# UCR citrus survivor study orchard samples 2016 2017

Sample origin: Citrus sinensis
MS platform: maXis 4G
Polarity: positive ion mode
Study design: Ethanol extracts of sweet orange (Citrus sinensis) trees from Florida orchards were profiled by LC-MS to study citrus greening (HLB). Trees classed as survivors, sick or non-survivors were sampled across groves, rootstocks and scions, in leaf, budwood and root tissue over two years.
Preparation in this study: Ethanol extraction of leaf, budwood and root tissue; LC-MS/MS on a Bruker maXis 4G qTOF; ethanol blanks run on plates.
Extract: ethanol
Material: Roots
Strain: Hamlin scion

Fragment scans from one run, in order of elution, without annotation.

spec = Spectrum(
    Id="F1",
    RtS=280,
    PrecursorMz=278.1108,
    peaks=[(113.0587, 28), (114.0637, 8), (121.0262, 13), (148.0404, 8), (158.0799, 7), (165.9027, 10), (166.0499, 100), (177.0937, 7), (198.9551, 16), (201.0076, 7), (214.9226, 8), (217.9733, 7), (236.9468, 9), (246.0802, 10), (247.0875, 10), (249.0512, 9), (274.0737, 11), (278.1107, 75)]
)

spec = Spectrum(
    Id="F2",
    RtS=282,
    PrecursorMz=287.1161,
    peaks=[(127.0373, 14), (155.0860, 29), (170.0471, 23), (185.0437, 29), (229.0866, 76), (248.0600, 37), (254.9183, 16), (256.0283, 14), (257.0654, 28), (262.9485, 13), (266.0367, 18), (266.0676, 95), (273.0634, 94), (275.0754, 100), (279.0382, 15), (280.9573, 14), (283.0942, 14), (287.1154, 87)]
)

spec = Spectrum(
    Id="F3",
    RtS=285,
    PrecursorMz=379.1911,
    peaks=[(95.0105, 11), (96.0116, 4), (105.0607, 3), (159.0074, 100), (161.0029, 3), (181.0874, 4), (187.0428, 3), (205.0709, 3), (205.9210, 3), (212.0690, 3), (232.0740, 3), (253.0387, 4), (261.1034, 4), (273.0634, 4), (292.1445, 3), (338.1246, 3), (366.1406, 6), (379.1926, 22)]
)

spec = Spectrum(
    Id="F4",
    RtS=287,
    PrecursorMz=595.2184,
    peaks=[(175.0390, 8), (231.0511, 12), (231.1022, 5), (240.0568, 24), (249.0604, 50), (250.0751, 31), (258.0641, 6), (259.0810, 30), (268.0864, 99), (269.0869, 5), (277.0857, 24), (365.1241, 100), (366.1298, 9), (374.1268, 58), (479.1566, 5), (480.1723, 37), (480.6720, 28), (481.1777, 13)]
)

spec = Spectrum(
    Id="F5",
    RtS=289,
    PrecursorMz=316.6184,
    peaks=[(149.0588, 12), (161.0615, 4), (175.0376, 6), (193.0891, 3), (200.0775, 4), (224.0883, 3), (230.0865, 3), (237.0823, 4), (246.0807, 3), (251.0919, 5), (260.0963, 4), (268.0976, 8), (273.0905, 10), (282.0934, 100), (283.0958, 5), (285.0986, 5), (291.1026, 4), (294.1040, 20)]
)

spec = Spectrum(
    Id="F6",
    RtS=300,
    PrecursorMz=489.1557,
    peaks=[(123.0795, 9), (163.0376, 11), (175.0387, 25), (201.0539, 12), (212.0513, 6), (213.0524, 7), (215.0658, 9), (241.0887, 8), (243.1024, 29), (267.1019, 47), (268.1033, 6), (285.1131, 100), (286.1163, 16), (446.8620, 10), (463.1246, 11), (464.1411, 12), (464.8700, 11), (471.1498, 6)]
)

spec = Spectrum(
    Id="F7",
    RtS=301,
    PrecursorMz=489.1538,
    peaks=[(95.0744, 7), (175.0370, 43), (180.0469, 8), (231.1013, 8), (241.0856, 10), (243.1040, 36), (267.1024, 63), (268.0989, 10), (283.3524, 10), (285.1142, 100), (286.1166, 14), (323.2058, 8), (394.8882, 8), (428.8555, 18), (446.8700, 18), (447.8608, 16), (464.1232, 8), (464.8711, 14)]
)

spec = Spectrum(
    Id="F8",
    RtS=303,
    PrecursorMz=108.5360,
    peaks=[(87.0018, 100), (96.0161, 93)]
)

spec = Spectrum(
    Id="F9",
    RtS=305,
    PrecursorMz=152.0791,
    peaks=[(97.9895, 21), (101.0326, 15), (107.0169, 19), (110.0078, 18), (123.0461, 22), (126.0498, 14), (128.9642, 20), (129.0614, 100), (134.8971, 19), (135.1169, 11), (138.0205, 47), (138.0665, 77), (139.9839, 21), (142.0111, 20), (150.0765, 52)]
)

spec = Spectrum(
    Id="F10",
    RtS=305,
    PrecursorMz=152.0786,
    peaks=[(111.0094, 21), (111.0442, 28), (113.9604, 19), (117.0463, 34), (120.0511, 48), (128.0219, 20), (129.0601, 100), (132.0406, 62), (133.0558, 22), (134.0126, 25), (138.0225, 37), (140.0520, 20), (141.0725, 46), (142.0632, 24), (146.0257, 24), (147.0328, 66), (150.0787, 55), (152.0779, 67)]
)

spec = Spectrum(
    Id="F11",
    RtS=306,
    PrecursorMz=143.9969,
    peaks=[(99.0051, 14), (101.0305, 20), (104.0059, 17), (104.9906, 17), (108.0371, 31), (114.0395, 18), (118.0546, 22), (120.0587, 14), (121.0452, 14), (122.0188, 100), (123.0482, 12), (129.0635, 87), (131.0581, 13), (138.0196, 20), (138.0421, 18), (138.0680, 65), (138.9886, 12), (140.0560, 14)]
)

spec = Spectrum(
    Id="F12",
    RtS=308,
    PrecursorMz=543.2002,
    peaks=[(256.9735, 13), (280.1193, 12), (281.0742, 11), (283.0936, 84), (284.0980, 15), (404.9876, 11), (442.4848, 16), (451.4942, 14), (458.8075, 12), (498.4918, 74), (498.9930, 10), (507.4991, 100), (507.9937, 12), (509.9984, 25), (516.5131, 10), (519.0115, 20), (519.5129, 13), (521.5068, 10)]
)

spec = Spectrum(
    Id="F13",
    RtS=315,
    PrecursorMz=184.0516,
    peaks=[(97.9735, 15), (113.9596, 19), (117.9776, 10), (131.0052, 16), (133.9819, 21), (141.9565, 16), (142.9856, 25), (143.9966, 11), (148.9893, 11), (155.0844, 21), (159.9700, 24), (161.0351, 25), (170.0421, 100), (170.8017, 21), (171.0521, 19), (172.0964, 16), (179.0473, 72), (184.0517, 13)]
)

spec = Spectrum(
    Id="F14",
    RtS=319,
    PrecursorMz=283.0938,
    peaks=[(118.0731, 7), (129.0872, 6), (146.0484, 6), (167.0819, 7), (180.0867, 6), (210.1240, 11), (212.0516, 9), (221.9343, 6), (222.0889, 7), (226.0970, 7), (233.8975, 6), (249.1030, 7), (258.1014, 6), (260.0793, 6), (260.9180, 10), (267.0452, 9), (273.1111, 6), (283.0960, 100)]
)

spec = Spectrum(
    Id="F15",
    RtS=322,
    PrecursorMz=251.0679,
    peaks=[(232.1068, 1), (251.0681, 100)]
)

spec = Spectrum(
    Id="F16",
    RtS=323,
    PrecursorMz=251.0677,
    peaks=[(250.9950, 1), (251.0679, 100)]
)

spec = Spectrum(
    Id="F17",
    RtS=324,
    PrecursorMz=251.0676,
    peaks=[(250.9942, 1), (251.0680, 100)]
)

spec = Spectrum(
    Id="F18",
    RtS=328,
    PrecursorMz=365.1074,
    peaks=[(165.0705, 2), (175.0367, 6), (185.0586, 2), (195.0401, 2), (211.0763, 7), (213.0525, 6), (214.0576, 2), (217.0476, 3), (227.0704, 2), (229.0842, 9), (249.0506, 5), (251.0333, 2), (289.0634, 3), (291.0587, 6), (292.0624, 2), (309.0698, 8), (356.1000, 8), (365.1082, 100)]
)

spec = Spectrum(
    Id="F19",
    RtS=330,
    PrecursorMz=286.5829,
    peaks=[(152.0303, 3), (155.0839, 3), (175.0394, 9), (183.0788, 3), (185.0606, 2), (211.0760, 7), (213.0494, 2), (229.0845, 22), (230.0913, 5), (248.0586, 4), (257.0647, 30), (257.2983, 3), (266.0695, 70), (266.2573, 3), (273.0737, 6), (275.0749, 100), (284.0851, 3), (285.0350, 4)]
)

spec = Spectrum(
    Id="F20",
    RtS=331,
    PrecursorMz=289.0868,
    peaks=[(161.0354, 10), (175.0376, 4), (187.0385, 9), (211.0711, 3), (213.0565, 4), (229.0841, 25), (230.0853, 3), (248.0590, 7), (251.0667, 9), (257.0668, 21), (266.0712, 74), (267.0696, 5), (269.0830, 3), (275.0750, 100), (276.0801, 3), (278.0839, 4), (285.0432, 10), (287.0843, 6)]
)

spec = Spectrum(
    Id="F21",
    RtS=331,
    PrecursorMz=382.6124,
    peaks=[(161.0355, 8), (170.0428, 7), (175.0390, 16), (201.0540, 10), (211.0745, 13), (229.0882, 22), (248.0584, 9), (257.0644, 43), (266.0707, 98), (267.0765, 7), (275.0785, 31), (285.0422, 10), (303.0517, 28), (321.0547, 6), (362.0953, 18), (371.1054, 100), (372.1090, 16), (380.1078, 41)]
)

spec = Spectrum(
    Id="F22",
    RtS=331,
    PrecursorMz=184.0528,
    peaks=[(125.9876, 11), (128.0588, 14), (129.0689, 10), (141.9573, 17), (143.0234, 11), (146.0455, 10), (151.0876, 10), (152.0280, 42), (155.0837, 25), (158.0683, 11), (159.9688, 14), (161.0358, 95), (161.0687, 12), (169.0632, 20), (169.8710, 11), (170.0426, 100), (179.0456, 79), (182.0534, 30)]
)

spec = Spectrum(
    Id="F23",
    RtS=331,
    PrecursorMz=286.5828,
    peaks=[(128.0611, 4), (131.0514, 5), (155.0676, 4), (175.0376, 12), (196.1131, 15), (197.1132, 6), (211.0743, 6), (212.0781, 5), (229.0842, 34), (230.0893, 5), (248.0601, 5), (257.0663, 27), (258.0591, 7), (266.0717, 80), (267.0300, 4), (273.0689, 5), (275.0770, 100), (285.0327, 6)]
)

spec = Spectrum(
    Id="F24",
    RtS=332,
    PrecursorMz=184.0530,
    peaks=[(115.0496, 6), (128.0651, 7), (142.9648, 5), (152.0316, 18), (155.0872, 10), (157.0294, 6), (157.0639, 6), (159.9702, 15), (161.0349, 46), (165.0385, 5), (170.0415, 100), (170.0842, 7), (172.0231, 7), (172.9693, 8), (174.8603, 6), (179.0475, 31), (182.0446, 9), (184.0538, 15)]
)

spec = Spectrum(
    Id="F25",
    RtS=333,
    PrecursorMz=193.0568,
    peaks=[(128.0665, 7), (129.0714, 6), (130.8729, 7), (143.0263, 8), (152.0330, 14), (160.0149, 8), (161.0365, 100), (161.1877, 8), (163.0421, 8), (165.0701, 15), (167.0801, 6), (170.0411, 97), (172.0588, 7), (179.0478, 80), (182.0428, 16), (183.0793, 8), (184.0172, 6), (193.0558, 81)]
)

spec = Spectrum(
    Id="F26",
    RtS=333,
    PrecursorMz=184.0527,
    peaks=[(97.9658, 11), (113.9616, 8), (124.9739, 5), (133.9811, 7), (141.9612, 5), (143.0259, 5), (143.9853, 8), (152.0300, 16), (152.1846, 6), (159.9674, 18), (161.0368, 60), (162.0068, 5), (170.0409, 100), (172.9688, 7), (179.0468, 24), (180.0533, 12), (182.0484, 20), (184.0513, 9)]
)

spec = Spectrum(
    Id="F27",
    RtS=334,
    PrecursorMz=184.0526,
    peaks=[(97.9707, 5), (133.0379, 4), (134.9715, 5), (138.9458, 6), (142.0493, 4), (143.1579, 5), (144.9981, 5), (151.0436, 6), (154.0539, 5), (155.0817, 6), (159.9682, 21), (161.0356, 61), (169.0040, 5), (170.0414, 100), (173.0481, 7), (179.0465, 40), (180.0316, 5), (182.0464, 5)]
)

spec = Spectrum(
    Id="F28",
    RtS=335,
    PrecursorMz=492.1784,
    peaks=[(251.0668, 12), (264.0993, 100), (265.0980, 9), (266.1034, 3), (269.0807, 2), (270.0920, 3), (282.1093, 21), (283.1148, 3), (306.1285, 3), (384.1337, 3), (489.2131, 4)]
)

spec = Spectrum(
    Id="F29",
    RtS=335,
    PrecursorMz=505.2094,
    peaks=[(251.0642, 3), (257.0656, 4), (264.1008, 100), (265.1019, 16), (266.0756, 5), (277.0884, 2), (278.0729, 2), (281.0765, 3), (282.1108, 22), (283.1002, 4), (305.1273, 3), (309.1277, 2), (377.2449, 2), (414.2779, 2), (487.1782, 2), (505.2087, 5)]
)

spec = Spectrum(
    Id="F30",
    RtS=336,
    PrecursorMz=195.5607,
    peaks=[(120.9698, 7), (151.0779, 5), (152.0323, 25), (155.0855, 11), (156.0438, 8), (161.0367, 92), (170.0406, 100), (171.0430, 5), (173.0441, 18), (174.9734, 10), (175.0416, 6), (179.0477, 53), (181.0442, 7), (181.0867, 8), (182.0498, 24), (184.0552, 9), (191.0523, 8), (193.0576, 71)]
)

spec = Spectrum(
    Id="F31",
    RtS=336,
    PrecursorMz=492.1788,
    peaks=[(251.0684, 22), (258.0735, 5), (264.0993, 100), (265.1053, 11), (266.0800, 5), (269.0746, 3), (282.1107, 20), (283.1101, 4), (286.0754, 7), (373.1739, 7), (401.2444, 8), (402.2438, 3), (445.2348, 15), (446.2327, 6), (489.1660, 6), (489.2236, 64), (490.2303, 28), (492.1826, 4)]
)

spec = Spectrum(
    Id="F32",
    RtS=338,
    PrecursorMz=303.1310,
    peaks=[(198.0553, 21), (221.1324, 20), (227.0812, 21), (230.0936, 30), (231.0988, 28), (240.0773, 21), (240.1120, 99), (248.1492, 22), (249.1123, 34), (258.0765, 47), (262.1073, 28), (264.1017, 27), (269.0655, 36), (281.0812, 22), (283.1439, 20), (286.0723, 28), (287.0768, 100), (288.0815, 28)]
)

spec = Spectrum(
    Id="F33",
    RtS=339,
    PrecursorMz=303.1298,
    peaks=[(200.0607, 21), (203.0823, 21), (215.0562, 32), (219.0095, 22), (240.1095, 37), (244.0601, 29), (251.0942, 19), (258.0718, 64), (259.1010, 23), (264.0995, 34), (269.0698, 21), (272.0584, 45), (274.1109, 19), (286.0729, 72), (287.0778, 100), (288.0844, 35), (290.0760, 22), (292.3587, 22)]
)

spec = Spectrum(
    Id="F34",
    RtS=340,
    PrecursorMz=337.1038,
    peaks=[(153.0907, 4), (156.9867, 4), (177.0913, 4), (205.0175, 4), (235.0656, 4), (241.1157, 4), (251.0234, 4), (251.0582, 4), (261.0646, 5), (265.0324, 4), (287.0094, 4), (296.2934, 4), (308.9110, 5), (312.9232, 4), (316.9894, 4), (323.1509, 5), (331.0454, 4), (337.1070, 100)]
)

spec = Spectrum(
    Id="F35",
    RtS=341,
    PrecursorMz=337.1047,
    peaks=[(123.0435, 4), (132.0809, 5), (134.0602, 5), (181.0879, 4), (184.1021, 4), (213.0419, 4), (242.1207, 5), (251.0649, 4), (270.1122, 4), (275.7079, 5), (292.1105, 5), (308.9142, 5), (315.1195, 4), (316.1013, 4), (316.6713, 4), (319.2789, 5), (331.2130, 5), (337.1054, 100)]
)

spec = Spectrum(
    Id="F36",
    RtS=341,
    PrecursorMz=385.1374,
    peaks=[(136.0381, 100), (175.0371, 38), (207.0439, 17), (220.0967, 63), (229.0861, 41), (257.0601, 40), (266.0695, 17), (275.0691, 44), (303.0545, 69), (304.0528, 25), (321.0626, 18), (341.0290, 20), (346.1294, 22), (362.1003, 21), (371.1082, 91), (372.1119, 54), (372.3200, 20), (380.1252, 34)]
)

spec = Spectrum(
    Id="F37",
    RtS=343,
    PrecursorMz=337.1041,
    peaks=[(145.0699, 4), (165.0723, 6), (192.1401, 4), (199.0683, 4), (217.1763, 6), (230.0731, 6), (238.1496, 5), (243.0944, 6), (246.2353, 4), (254.8711, 5), (275.0766, 7), (293.8081, 4), (294.0946, 4), (294.9265, 4), (304.9458, 4), (313.9308, 4), (335.1704, 4), (337.1032, 100)]
)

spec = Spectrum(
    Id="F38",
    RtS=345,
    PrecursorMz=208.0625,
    peaks=[(139.0508, 4), (141.0679, 4), (161.0188, 7), (167.1964, 4), (169.0630, 4), (170.0205, 9), (175.9085, 5), (181.0638, 9), (183.0757, 5), (185.0472, 100), (194.0514, 45), (195.0403, 4), (196.0366, 6), (197.0518, 4), (197.0687, 4), (199.2428, 4), (200.0444, 7), (208.0616, 41)]
)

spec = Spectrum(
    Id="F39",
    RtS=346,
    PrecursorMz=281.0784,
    peaks=[(281.0783, 100)]
)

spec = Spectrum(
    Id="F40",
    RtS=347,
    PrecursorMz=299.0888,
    peaks=[(182.0755, 13), (196.0775, 11), (229.0467, 12), (243.0636, 21), (249.0472, 12), (266.0341, 17), (271.0651, 13), (272.0560, 14), (281.0785, 100), (282.0760, 24), (283.0619, 14), (287.0822, 14), (288.0815, 17), (289.0869, 19), (290.0643, 15), (296.0828, 45), (297.0940, 12), (299.0911, 71)]
)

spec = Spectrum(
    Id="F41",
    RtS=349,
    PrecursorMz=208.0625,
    peaks=[(97.9671, 7), (125.9855, 16), (145.0243, 6), (147.0240, 10), (155.0885, 8), (156.1980, 7), (162.0097, 11), (167.0346, 13), (171.0777, 6), (176.0421, 17), (184.9731, 6), (185.0467, 100), (186.9666, 9), (194.0511, 42), (194.9882, 6), (199.0578, 10), (206.0673, 6), (208.0591, 30)]
)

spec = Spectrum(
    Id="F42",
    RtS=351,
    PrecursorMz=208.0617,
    peaks=[(120.9534, 13), (125.9690, 11), (128.0578, 21), (143.9965, 47), (153.0755, 15), (166.0987, 14), (168.9571, 15), (172.0559, 13), (181.0942, 11), (184.9672, 17), (185.0483, 100), (193.0892, 12), (194.0531, 47), (194.0897, 12), (195.0546, 11), (199.0571, 29), (199.2567, 18), (208.0626, 49)]
)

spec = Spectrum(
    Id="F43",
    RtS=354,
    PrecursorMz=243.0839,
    peaks=[(97.9929, 10), (113.9641, 10), (116.9963, 7), (142.0638, 4), (147.0375, 12), (154.9887, 4), (169.0401, 5), (175.0397, 100), (181.0655, 12), (186.0632, 5), (189.0542, 12), (199.0414, 4), (199.0755, 12), (215.0747, 6), (217.0863, 20), (227.0693, 21), (229.0717, 12), (241.0773, 6)]
)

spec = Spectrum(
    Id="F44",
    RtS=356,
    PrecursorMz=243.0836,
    peaks=[(85.0638, 20), (101.1211, 24), (131.0457, 19), (131.9738, 31), (136.1185, 27), (159.0451, 52), (159.0656, 23), (173.0297, 20), (175.0366, 100), (188.0706, 29), (203.0692, 22), (213.0546, 20), (214.0676, 20), (215.0713, 30), (217.0933, 37), (227.0699, 70), (229.0566, 22), (243.0855, 59)]
)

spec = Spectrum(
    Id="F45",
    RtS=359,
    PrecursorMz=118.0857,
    peaks=[(90.8991, 6), (118.0857, 100)]
)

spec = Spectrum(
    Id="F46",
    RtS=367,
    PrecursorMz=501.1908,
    peaks=[(189.0552, 7), (205.0500, 7), (217.0485, 5), (229.0876, 3), (243.1012, 17), (244.0608, 5), (244.1022, 4), (259.0964, 100), (260.0990, 21), (272.0552, 12), (273.0629, 22), (274.0689, 3)]
)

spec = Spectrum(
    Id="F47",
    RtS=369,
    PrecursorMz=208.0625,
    peaks=[(84.9597, 17), (148.0521, 6), (149.0249, 5), (151.0629, 7), (158.0334, 6), (167.0353, 31), (167.0698, 5), (175.9939, 6), (176.0414, 100), (176.2143, 6), (179.0465, 7), (183.0292, 6), (185.0455, 86), (191.0849, 5), (194.0536, 24), (199.0588, 12), (205.0497, 6), (208.0629, 31)]
)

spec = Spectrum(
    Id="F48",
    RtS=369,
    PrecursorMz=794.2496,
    peaks=[(259.0975, 4), (281.0776, 100), (282.0820, 16), (299.0872, 28), (300.0946, 3), (536.1668, 5), (536.6552, 2), (539.1660, 30), (540.1643, 8)]
)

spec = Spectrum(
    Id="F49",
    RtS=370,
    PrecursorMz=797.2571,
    peaks=[(190.0591, 3), (259.0938, 3), (281.0183, 3), (281.0780, 100), (282.0808, 11), (299.0901, 30), (300.0982, 7), (326.1380, 3), (513.1453, 2), (539.1656, 37), (540.1706, 11), (785.7247, 2)]
)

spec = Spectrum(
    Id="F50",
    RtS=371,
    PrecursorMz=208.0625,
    peaks=[(84.9581, 18), (120.9330, 10), (125.9836, 11), (143.9967, 12), (152.9532, 10), (153.0805, 15), (162.0093, 23), (167.0370, 14), (176.0397, 61), (176.9803, 10), (179.0753, 9), (184.9066, 11), (185.0217, 14), (185.0462, 100), (192.0224, 11), (194.0536, 39), (197.0504, 22), (206.0556, 12)]
)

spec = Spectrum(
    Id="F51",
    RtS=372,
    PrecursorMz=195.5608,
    peaks=[(133.0422, 9), (138.0319, 11), (142.0494, 8), (152.0320, 15), (152.0624, 8), (155.0870, 8), (161.0361, 55), (164.0347, 9), (170.0042, 8), (170.0419, 100), (174.9677, 13), (177.0483, 21), (179.0471, 51), (181.0865, 8), (182.0482, 29), (184.0461, 9), (193.0293, 9), (193.0579, 45)]
)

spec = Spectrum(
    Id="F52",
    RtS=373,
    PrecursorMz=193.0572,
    peaks=[(89.0620, 14), (91.0556, 20), (115.0610, 15), (117.9970, 17), (133.0652, 20), (147.0563, 19), (151.1081, 18), (152.0362, 21), (161.0443, 24), (167.0865, 13), (169.0649, 19), (170.0413, 100), (175.1464, 16), (179.0449, 36), (179.0682, 19), (182.0585, 24), (184.0475, 35), (187.0435, 34)]
)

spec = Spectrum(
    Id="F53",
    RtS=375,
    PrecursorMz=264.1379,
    peaks=[(103.0523, 3), (131.0487, 100), (132.0517, 8), (134.0952, 13), (239.0591, 3), (264.1376, 47)]
)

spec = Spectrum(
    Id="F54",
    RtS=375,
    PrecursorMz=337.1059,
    peaks=[(98.9668, 8), (125.0125, 10), (137.0467, 7), (159.0767, 14), (191.0916, 6), (279.0684, 7), (280.0905, 8), (280.1306, 7), (280.9433, 7), (286.1209, 12), (289.0983, 6), (296.9219, 9), (300.0656, 8), (312.9249, 19), (327.1819, 7), (335.1861, 11), (335.2385, 7), (337.1019, 100)]
)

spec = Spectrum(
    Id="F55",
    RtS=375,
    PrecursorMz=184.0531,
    peaks=[(97.9685, 9), (133.9801, 14), (139.0241, 11), (141.9599, 37), (142.9854, 11), (143.9918, 9), (159.9701, 20), (161.0374, 40), (162.0000, 8), (165.0707, 9), (167.1043, 9), (167.1408, 7), (169.0312, 8), (170.0414, 100), (172.0354, 7), (172.9643, 22), (179.0446, 12), (182.0528, 8)]
)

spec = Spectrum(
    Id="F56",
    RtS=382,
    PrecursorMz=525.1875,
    peaks=[(221.1050, 9), (255.1462, 7), (265.0840, 22), (267.0996, 100), (268.0922, 12), (280.1307, 6), (281.0789, 28), (299.0854, 10), (301.2545, 9), (303.3719, 5), (315.0818, 6), (388.8394, 5), (398.0866, 6), (402.1378, 7), (407.1200, 6), (451.3029, 8), (468.8403, 6), (494.1977, 8)]
)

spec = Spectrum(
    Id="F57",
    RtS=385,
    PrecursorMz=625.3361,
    peaks=[(289.0975, 23), (290.9265, 17), (297.0866, 20), (308.9005, 18), (331.9475, 19), (399.1460, 28), (400.1494, 20), (401.0641, 22), (461.3009, 21), (497.1972, 16), (505.2933, 42), (506.1331, 26), (506.3019, 19), (565.3138, 88), (566.3219, 19), (622.0293, 92), (623.0308, 28), (625.3274, 100)]
)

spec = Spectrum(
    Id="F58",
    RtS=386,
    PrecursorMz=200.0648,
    peaks=[(102.9775, 14), (115.0582, 12), (134.9900, 9), (146.0305, 11), (155.0907, 18), (169.9848, 10), (176.0386, 12), (176.9792, 17), (177.0484, 100), (178.0483, 14), (179.0122, 11), (184.0358, 10), (185.0160, 14), (185.0471, 38), (186.0558, 53), (189.0561, 19), (194.9868, 11), (200.0657, 67)]
)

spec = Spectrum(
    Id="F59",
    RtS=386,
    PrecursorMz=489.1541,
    peaks=[(175.0394, 17), (187.0381, 10), (189.0527, 13), (203.0701, 80), (204.0716, 8), (228.0743, 14), (229.0777, 10), (242.0796, 16), (243.1014, 100), (244.1035, 69), (245.0799, 73), (245.1097, 26), (246.0850, 22), (251.0692, 42), (259.0951, 21), (265.0841, 30), (273.0642, 9), (385.1252, 8)]
)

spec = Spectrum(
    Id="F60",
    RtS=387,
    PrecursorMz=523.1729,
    peaks=[(243.1021, 3), (265.0830, 26), (266.0759, 2), (280.0768, 3), (280.1303, 3), (281.0779, 100), (282.0823, 12), (282.1516, 2), (283.0946, 8), (287.0712, 2), (289.0892, 4), (299.0892, 30), (300.0933, 4), (392.1306, 8), (399.1379, 2), (408.1340, 4), (504.1768, 6), (523.1756, 5)]
)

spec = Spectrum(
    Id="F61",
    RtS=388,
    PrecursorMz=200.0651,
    peaks=[(125.0081, 17), (141.0653, 15), (153.0219, 28), (153.0698, 20), (158.0070, 20), (158.9668, 26), (168.0555, 29), (176.0129, 21), (176.0395, 21), (177.0475, 100), (183.0822, 21), (185.0440, 16), (191.0680, 36), (194.0510, 28), (194.9913, 33), (195.0570, 15), (197.0626, 18), (200.0663, 15)]
)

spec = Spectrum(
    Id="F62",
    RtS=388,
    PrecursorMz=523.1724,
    peaks=[(137.0939, 5), (186.0829, 4), (265.0829, 49), (266.0993, 3), (281.0789, 100), (282.0473, 6), (282.0783, 14), (283.0931, 18), (289.0978, 3), (299.0913, 26), (300.0881, 4), (322.1129, 7), (392.1382, 5), (498.4866, 7), (505.6724, 5), (506.2516, 4), (506.7514, 3), (521.1542, 5)]
)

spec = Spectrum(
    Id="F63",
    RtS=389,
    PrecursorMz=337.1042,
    peaks=[(163.1147, 4), (169.1187, 5), (188.1705, 4), (189.9840, 4), (194.0985, 5), (209.0664, 4), (226.0542, 4), (229.0828, 6), (267.0586, 4), (273.0591, 4), (282.0794, 4), (294.9134, 4), (296.0745, 5), (296.1128, 4), (303.0831, 5), (308.9023, 11), (329.1465, 4), (337.1035, 100)]
)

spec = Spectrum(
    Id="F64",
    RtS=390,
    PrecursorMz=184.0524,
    peaks=[(82.0514, 33), (97.9516, 25), (113.9645, 53), (133.0438, 22), (141.9565, 38), (143.9979, 78), (159.9725, 93), (160.9777, 24), (161.0358, 89), (170.0391, 100), (170.2046, 31), (170.9931, 24), (172.9710, 35), (177.9842, 23), (178.0543, 24), (179.0404, 66), (182.0494, 42), (184.0536, 27)]
)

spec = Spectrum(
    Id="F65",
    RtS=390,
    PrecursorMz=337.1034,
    peaks=[(124.9978, 5), (135.0790, 5), (146.0621, 5), (187.0766, 6), (232.1444, 6), (243.0960, 5), (261.9110, 6), (269.0540, 5), (290.8961, 5), (294.9169, 6), (303.0404, 5), (303.0632, 5), (308.9114, 6), (312.9279, 10), (317.9375, 8), (329.7033, 6), (335.1633, 7), (337.1041, 100)]
)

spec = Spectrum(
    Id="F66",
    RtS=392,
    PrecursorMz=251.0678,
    peaks=[(111.1150, 13), (124.9624, 8), (137.1285, 7), (139.0750, 7), (146.1071, 7), (149.0247, 6), (155.9322, 6), (169.0658, 9), (185.0373, 10), (189.0928, 6), (192.9596, 11), (196.1090, 12), (203.0577, 7), (211.0841, 6), (218.0309, 8), (227.7749, 6), (234.9479, 7), (251.0644, 100)]
)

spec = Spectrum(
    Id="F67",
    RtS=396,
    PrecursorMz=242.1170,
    peaks=[(105.0310, 55), (121.0634, 49), (131.0496, 19), (172.0857, 13), (177.0593, 15), (185.2212, 15), (187.0367, 28), (189.0553, 41), (190.0637, 19), (197.0605, 14), (198.0546, 15), (201.0585, 12), (213.0535, 15), (220.0118, 12), (220.0628, 91), (229.0679, 41), (232.0707, 20), (242.1202, 100)]
)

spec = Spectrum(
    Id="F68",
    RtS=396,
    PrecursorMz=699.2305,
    peaks=[(324.0877, 3), (324.1237, 32), (337.1493, 4), (338.1482, 5), (346.1040, 61), (347.1104, 14), (354.1336, 31), (355.1329, 5), (361.2358, 4), (376.1160, 100), (377.1183, 27), (378.1210, 3), (391.1500, 4), (412.3869, 3), (416.1044, 4), (428.0953, 3), (446.1181, 4), (631.1307, 5)]
)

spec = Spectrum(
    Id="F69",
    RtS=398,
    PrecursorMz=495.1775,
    peaks=[(184.0710, 10), (246.1221, 10), (247.1227, 12), (251.0684, 87), (252.0697, 26), (265.0777, 7), (267.1016, 100), (268.0992, 10), (269.0488, 6), (269.0813, 31), (285.1061, 27), (291.1073, 11), (292.0929, 8), (329.1455, 8), (379.1377, 6), (387.1461, 8), (387.1836, 6), (492.6649, 7)]
)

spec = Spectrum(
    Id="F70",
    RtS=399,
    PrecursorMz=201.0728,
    peaks=[(140.0307, 4), (145.0222, 5), (157.1058, 4), (160.0470, 6), (163.0314, 5), (169.0544, 9), (170.0528, 4), (174.9822, 4), (175.0330, 7), (176.9746, 9), (178.0580, 100), (187.0634, 80), (189.0533, 4), (194.9788, 4), (195.0029, 4), (195.2502, 4), (199.0669, 5), (201.0758, 33)]
)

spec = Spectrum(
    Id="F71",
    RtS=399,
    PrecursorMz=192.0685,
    peaks=[(115.0725, 4), (131.0569, 3), (140.0295, 3), (157.0504, 3), (164.1976, 3), (169.0491, 8), (171.0578, 4), (178.0569, 100), (180.0525, 3), (181.9216, 4), (184.2009, 3), (185.8058, 3), (186.9954, 3), (187.0633, 45), (188.0740, 3), (189.0650, 4), (190.0654, 20), (192.0703, 5)]
)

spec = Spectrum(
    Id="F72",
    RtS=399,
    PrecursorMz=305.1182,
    peaks=[(229.0853, 6), (245.1179, 8), (251.0238, 3), (267.0986, 7), (282.1030, 33), (282.3044, 3), (283.1018, 4), (285.1125, 3), (291.1060, 100), (292.1088, 6)]
)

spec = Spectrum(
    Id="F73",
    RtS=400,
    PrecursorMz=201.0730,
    peaks=[(128.0611, 5), (131.0255, 7), (146.9249, 6), (149.0372, 8), (166.0786, 8), (169.0445, 10), (169.1029, 8), (177.9846, 5), (178.0571, 100), (179.0568, 6), (180.1088, 8), (181.0628, 8), (183.0811, 6), (183.1248, 5), (186.0676, 7), (187.0628, 37), (194.9926, 7), (201.0729, 52)]
)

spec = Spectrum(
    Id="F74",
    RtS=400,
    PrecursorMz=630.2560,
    peaks=[(245.1146, 19), (273.1006, 6), (282.1048, 25), (291.1065, 59), (292.1045, 7), (392.1590, 5), (395.1524, 100), (395.6507, 43), (396.1547, 20), (402.1412, 7), (403.0878, 6), (404.1563, 24), (507.1672, 10), (508.2050, 96), (508.7024, 58), (509.2021, 17), (509.7032, 8), (513.2530, 6)]
)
